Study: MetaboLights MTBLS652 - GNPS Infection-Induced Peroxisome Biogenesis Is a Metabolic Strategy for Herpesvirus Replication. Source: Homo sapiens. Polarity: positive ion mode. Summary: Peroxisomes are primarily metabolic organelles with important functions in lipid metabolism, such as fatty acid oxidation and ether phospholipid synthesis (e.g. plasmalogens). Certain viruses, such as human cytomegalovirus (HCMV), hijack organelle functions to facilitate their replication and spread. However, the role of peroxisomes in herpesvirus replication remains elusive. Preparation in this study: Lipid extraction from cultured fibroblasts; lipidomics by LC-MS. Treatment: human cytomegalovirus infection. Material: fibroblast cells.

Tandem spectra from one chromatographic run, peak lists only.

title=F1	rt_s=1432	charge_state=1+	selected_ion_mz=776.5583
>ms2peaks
(758.203 0.10)
(635.174 0.14)
(390.879 0.03)
(390.084 1.00)
(388.195 0.02)
(387.117 0.26)
(292.190 0.10)

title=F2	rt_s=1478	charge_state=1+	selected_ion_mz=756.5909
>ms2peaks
(697.160 1.00)
(696.362 0.06)
(658.130 0.03)
(615.334 0.29)
(573.320 0.12)
(551.208 0.02)
(535.289 0.02)
(490.367 0.04)
(476.213 0.04)

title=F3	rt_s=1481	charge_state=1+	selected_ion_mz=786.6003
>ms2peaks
(603.314 0.11)
(550.175 0.03)
(534.402 0.02)
(529.563 0.03)
(529.015 0.05)
(522.127 0.77)
(504.144 1.00)
(476.040 0.06)

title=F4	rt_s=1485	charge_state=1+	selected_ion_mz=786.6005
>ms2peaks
(726.137 0.03)
(603.558 0.04)
(602.827 0.11)
(601.409 0.02)
(589.432 0.03)
(549.857 0.04)
(522.101 1.00)
(518.937 0.03)
(504.225 0.86)
(476.356 0.06)
(448.199 0.06)

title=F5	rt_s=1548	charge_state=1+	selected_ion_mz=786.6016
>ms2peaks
(645.390 0.04)
(603.365 0.20)
(549.949 0.02)
(530.157 0.02)
(522.170 1.00)
(521.435 0.03)
(504.156 0.88)
(478.135 0.03)
(476.095 0.04)
(445.272 0.03)

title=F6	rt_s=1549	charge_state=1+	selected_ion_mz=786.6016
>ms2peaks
(603.490 0.11)
(602.812 0.03)
(522.278 0.38)
(521.746 0.11)
(504.731 0.04)
(504.154 1.00)
(478.194 0.02)
(445.234 0.02)

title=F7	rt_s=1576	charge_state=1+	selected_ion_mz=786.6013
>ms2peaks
(645.486 0.03)
(603.661 0.02)
(603.096 0.12)
(550.061 0.10)
(548.315 0.05)
(530.706 0.04)
(530.072 0.15)
(524.169 0.08)
(522.109 0.58)
(520.327 0.04)
(506.265 0.17)
(504.129 1.00)
(502.027 0.23)
(496.053 0.06)
(494.290 0.12)
(478.728 0.04)
(478.148 0.24)
(476.433 0.03)
(475.929 0.02)
(341.034 0.02)
(287.297 0.02)

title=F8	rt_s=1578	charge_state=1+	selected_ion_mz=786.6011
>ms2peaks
(740.227 0.02)
(644.381 0.02)
(629.629 0.05)
(603.174 0.44)
(601.004 0.05)
(550.731 0.06)
(547.963 0.16)
(546.969 0.03)
(532.350 0.16)
(530.228 0.25)
(524.247 0.15)
(523.703 0.05)
(522.171 1.00)
(506.205 0.21)
(504.147 0.68)
(502.100 0.38)
(496.256 0.16)
(495.735 0.10)
(478.275 0.40)
(477.693 0.02)
(475.971 0.04)
(421.859 0.05)

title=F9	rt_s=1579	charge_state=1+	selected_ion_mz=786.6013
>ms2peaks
(768.463 0.10)
(726.405 0.02)
(724.101 0.03)
(645.092 0.03)
(603.253 0.33)
(549.944 0.17)
(548.141 0.35)
(547.446 0.03)
(532.178 0.10)
(530.195 0.28)
(524.203 0.42)
(522.697 0.04)
(522.083 0.86)
(519.706 0.08)
(506.207 0.30)
(504.276 1.00)
(502.003 0.22)
(496.123 0.07)
(490.225 0.03)
(478.205 0.34)
(476.266 0.13)
(392.974 0.03)

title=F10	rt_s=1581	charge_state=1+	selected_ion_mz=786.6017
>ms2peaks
(603.780 0.05)
(603.259 0.12)
(550.227 0.18)
(548.643 0.12)
(548.141 0.12)
(530.132 0.26)
(524.072 0.39)
(522.615 0.08)
(522.099 1.00)
(520.018 0.02)
(506.065 0.05)
(504.484 0.28)
(503.974 0.99)
(502.069 0.23)
(496.011 0.38)
(493.666 0.04)
(478.113 0.29)
(476.181 0.19)
(448.109 0.04)
(445.066 0.02)
(339.219 0.02)

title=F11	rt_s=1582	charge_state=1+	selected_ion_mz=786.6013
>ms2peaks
(645.701 0.03)
(643.299 0.02)
(603.267 0.19)
(550.143 0.03)
(548.323 0.25)
(532.337 0.05)
(530.075 0.19)
(524.024 0.43)
(522.132 0.56)
(506.279 0.05)
(504.178 1.00)
(502.237 0.14)
(496.135 0.18)
(494.234 0.04)
(478.103 0.28)
(476.782 0.04)
(476.197 0.19)
(428.197 0.04)
(422.139 0.04)
(419.033 0.03)
(245.199 0.02)

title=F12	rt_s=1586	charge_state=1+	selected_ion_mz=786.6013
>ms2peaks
(645.243 0.06)
(603.693 0.02)
(603.185 0.13)
(548.247 0.29)
(532.130 0.06)
(530.217 0.34)
(524.158 0.26)
(522.165 0.69)
(521.391 0.04)
(520.097 0.06)
(506.141 0.19)
(504.241 1.00)
(502.114 0.36)
(496.262 0.10)
(478.232 0.31)
(476.247 0.07)
(448.155 0.03)
(430.262 0.05)

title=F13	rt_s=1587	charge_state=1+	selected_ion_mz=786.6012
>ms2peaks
(644.818 0.03)
(643.562 0.05)
(603.208 0.06)
(550.215 0.03)
(548.213 0.13)
(530.217 0.23)
(524.241 0.15)
(522.124 0.40)
(520.946 0.03)
(506.281 0.20)
(504.160 1.00)
(502.117 0.14)
(496.356 0.11)
(478.257 0.08)
(477.711 0.04)
(475.948 0.05)
(447.902 0.03)
(394.139 0.02)

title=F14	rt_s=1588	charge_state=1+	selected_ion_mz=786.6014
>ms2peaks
(768.447 0.05)
(740.073 0.02)
(697.912 0.08)
(643.317 0.02)
(603.208 0.19)
(550.114 0.06)
(548.192 0.32)
(530.064 0.37)
(524.211 0.24)
(522.179 0.95)
(521.574 0.12)
(519.921 0.10)
(506.285 0.27)
(504.169 1.00)
(502.172 0.12)
(496.235 0.19)
(478.244 0.19)
(476.030 0.02)
(421.982 0.02)

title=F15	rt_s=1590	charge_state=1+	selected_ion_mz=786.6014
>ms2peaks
(723.633 0.06)
(603.891 0.03)
(603.164 0.28)
(602.467 0.06)
(550.134 0.03)
(548.227 0.05)
(530.166 0.16)
(529.582 0.05)
(524.041 0.35)
(522.212 0.75)
(521.492 0.04)
(520.246 0.03)
(506.080 0.13)
(504.170 1.00)
(502.289 0.50)
(501.743 0.06)
(496.164 0.15)
(478.219 0.27)
(476.728 0.03)
(476.158 0.15)
(448.037 0.05)
(442.831 0.05)

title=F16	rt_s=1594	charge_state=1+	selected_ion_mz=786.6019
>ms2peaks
(742.975 0.12)
(642.563 0.03)
(616.363 0.03)
(603.366 0.16)
(549.836 0.09)
(547.996 0.09)
(532.231 0.02)
(530.182 0.62)
(524.099 0.27)
(522.217 0.54)
(521.396 0.05)
(520.147 0.06)
(506.232 0.28)
(504.123 1.00)
(503.421 0.08)
(502.214 0.39)
(495.959 0.32)
(478.273 0.32)
(448.488 0.02)
(445.350 0.02)
(366.177 0.03)

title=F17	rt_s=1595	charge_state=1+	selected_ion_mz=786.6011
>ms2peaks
(766.650 0.05)
(742.080 0.03)
(645.264 0.04)
(603.384 0.34)
(548.122 0.32)
(530.115 0.28)
(524.743 0.10)
(524.045 0.36)
(522.126 1.00)
(519.936 0.10)
(506.177 0.16)
(504.191 0.99)
(502.275 0.63)
(496.249 0.20)
(478.375 0.12)
(445.183 0.04)

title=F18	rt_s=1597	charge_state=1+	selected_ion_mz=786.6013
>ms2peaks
(645.305 0.04)
(603.217 0.23)
(547.740 0.06)
(530.146 0.32)
(529.424 0.04)
(524.189 0.23)
(522.107 0.74)
(519.966 0.03)
(506.302 0.15)
(504.197 1.00)
(502.177 0.31)
(496.114 0.05)
(494.295 0.03)
(478.190 0.17)
(445.150 0.04)

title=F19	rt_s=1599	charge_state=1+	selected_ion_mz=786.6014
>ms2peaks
(768.165 0.02)
(767.196 0.04)
(727.319 0.04)
(643.905 0.02)
(603.126 0.28)
(548.044 0.03)
(530.198 0.11)
(524.168 0.44)
(522.175 0.55)
(506.291 0.15)
(504.847 0.08)
(504.194 1.00)
(503.676 0.09)
(502.801 0.04)
(502.140 0.33)
(496.285 0.10)
(478.243 0.12)

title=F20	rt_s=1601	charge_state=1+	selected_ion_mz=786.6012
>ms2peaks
(769.383 0.02)
(768.800 0.05)
(742.372 0.04)
(603.259 0.14)
(548.244 0.18)
(530.123 0.19)
(524.076 0.33)
(522.202 0.49)
(506.332 0.14)
(504.220 1.00)
(503.487 0.02)
(502.143 0.67)
(496.022 0.08)
(478.400 0.11)
(476.104 0.11)
(339.178 0.03)

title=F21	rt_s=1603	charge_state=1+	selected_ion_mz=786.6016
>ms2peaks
(686.497 0.03)
(645.344 0.03)
(603.279 0.22)
(550.258 0.04)
(548.032 0.09)
(532.567 0.02)
(530.272 0.16)
(524.194 0.28)
(522.151 0.48)
(506.201 0.31)
(504.201 1.00)
(502.344 0.32)
(496.218 0.12)
(478.275 0.13)
(450.093 0.03)
(448.085 0.03)
(442.848 0.03)

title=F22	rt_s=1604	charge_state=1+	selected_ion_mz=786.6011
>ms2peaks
(664.154 0.03)
(603.351 0.22)
(557.730 0.03)
(553.876 0.04)
(548.268 0.04)
(547.386 0.02)
(530.347 0.14)
(524.151 0.60)
(522.186 0.70)
(521.473 0.04)
(520.573 0.04)
(506.076 0.33)
(504.260 1.00)
(502.184 0.47)
(496.040 0.17)
(478.508 0.14)
(477.963 0.12)
(476.498 0.03)

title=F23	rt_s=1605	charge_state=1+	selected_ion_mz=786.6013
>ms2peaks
(740.048 0.05)
(644.377 0.02)
(643.179 0.04)
(603.447 0.14)
(602.854 0.04)
(548.221 0.15)
(532.149 0.04)
(530.093 0.14)
(524.284 0.57)
(523.778 0.12)
(522.133 0.47)
(521.220 0.04)
(520.282 0.17)
(506.232 0.24)
(504.163 1.00)
(502.088 0.54)
(501.520 0.05)
(496.498 0.02)
(495.953 0.15)
(478.251 0.16)
(475.955 0.05)
(471.072 0.03)

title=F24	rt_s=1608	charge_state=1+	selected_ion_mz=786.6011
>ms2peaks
(603.201 0.18)
(602.466 0.06)
(601.277 0.09)
(548.322 0.13)
(532.312 0.06)
(530.114 0.29)
(524.255 0.38)
(522.241 0.80)
(520.235 0.11)
(506.074 0.17)
(504.124 1.00)
(502.107 0.38)
(496.092 0.24)
(495.475 0.02)
(478.292 0.20)

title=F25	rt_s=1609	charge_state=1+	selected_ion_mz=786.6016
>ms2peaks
(603.391 0.34)
(602.818 0.08)
(548.273 0.13)
(547.762 0.04)
(532.235 0.03)
(530.195 0.17)
(524.751 0.08)
(524.117 0.51)
(522.236 0.61)
(521.522 0.05)
(510.299 0.05)
(506.154 0.09)
(504.203 1.00)
(502.989 0.13)
(502.180 0.41)
(495.975 0.08)
(478.333 0.06)
(448.051 0.02)
(340.312 0.03)

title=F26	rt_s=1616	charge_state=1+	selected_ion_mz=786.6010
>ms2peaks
(768.134 0.07)
(749.583 0.04)
(725.891 0.02)
(631.126 0.02)
(623.422 0.04)
(603.160 0.18)
(548.023 0.09)
(530.218 0.12)
(524.289 0.50)
(523.744 0.06)
(522.072 0.33)
(519.850 0.02)
(506.244 0.30)
(504.158 0.99)
(502.178 1.00)
(495.789 0.07)
(478.312 0.08)
(300.850 0.03)

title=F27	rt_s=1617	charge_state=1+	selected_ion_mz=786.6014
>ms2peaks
(750.656 0.03)
(645.263 0.10)
(603.126 0.22)
(601.169 0.05)
(582.677 0.07)
(548.336 0.06)
(532.266 0.04)
(530.730 0.07)
(530.028 0.15)
(524.449 0.22)
(523.905 0.40)
(522.119 0.74)
(520.325 0.08)
(506.194 0.34)
(504.279 0.52)
(502.133 1.00)
(496.039 0.25)
(478.068 0.11)
(476.119 0.11)
(418.344 0.03)

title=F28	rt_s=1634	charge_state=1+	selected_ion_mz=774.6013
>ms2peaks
(731.128 0.42)
(633.135 0.20)
(632.305 1.00)
(631.516 0.06)
(630.847 0.11)
(630.018 0.13)
(595.219 0.12)
(591.285 0.16)
(588.980 0.06)
(536.154 0.24)
(522.097 0.08)
(518.266 0.16)
(510.084 0.20)
(507.594 0.04)
(506.653 0.05)
(504.113 0.21)
(496.313 0.06)
(492.169 0.28)
(478.114 0.11)
(385.124 0.05)
(339.090 0.09)
(313.210 0.17)

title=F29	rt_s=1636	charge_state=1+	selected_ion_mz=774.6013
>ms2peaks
(731.171 0.29)
(633.410 0.18)
(632.337 1.00)
(631.484 0.51)
(630.246 0.21)
(604.811 0.04)
(602.479 0.07)
(595.332 0.06)
(591.397 0.06)
(576.950 0.05)
(536.043 0.05)
(522.375 0.05)
(518.166 0.24)
(510.232 0.54)
(504.097 0.50)
(496.144 0.16)
(492.268 0.25)
(478.319 0.23)
(464.465 0.05)
(339.121 0.08)
(313.215 0.06)
(266.006 0.05)

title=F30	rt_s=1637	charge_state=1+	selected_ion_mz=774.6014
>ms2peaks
(731.183 0.32)
(674.157 0.06)
(671.826 0.05)
(633.171 0.25)
(632.327 1.00)
(631.233 0.28)
(630.339 0.22)
(595.161 0.06)
(577.581 0.06)
(546.386 0.06)
(536.260 0.29)
(521.907 0.08)
(518.202 0.21)
(510.304 0.43)
(509.681 0.08)
(506.003 0.12)
(504.153 0.58)
(495.934 0.11)
(492.356 0.18)
(491.824 0.10)
(491.093 0.06)
(478.074 0.35)
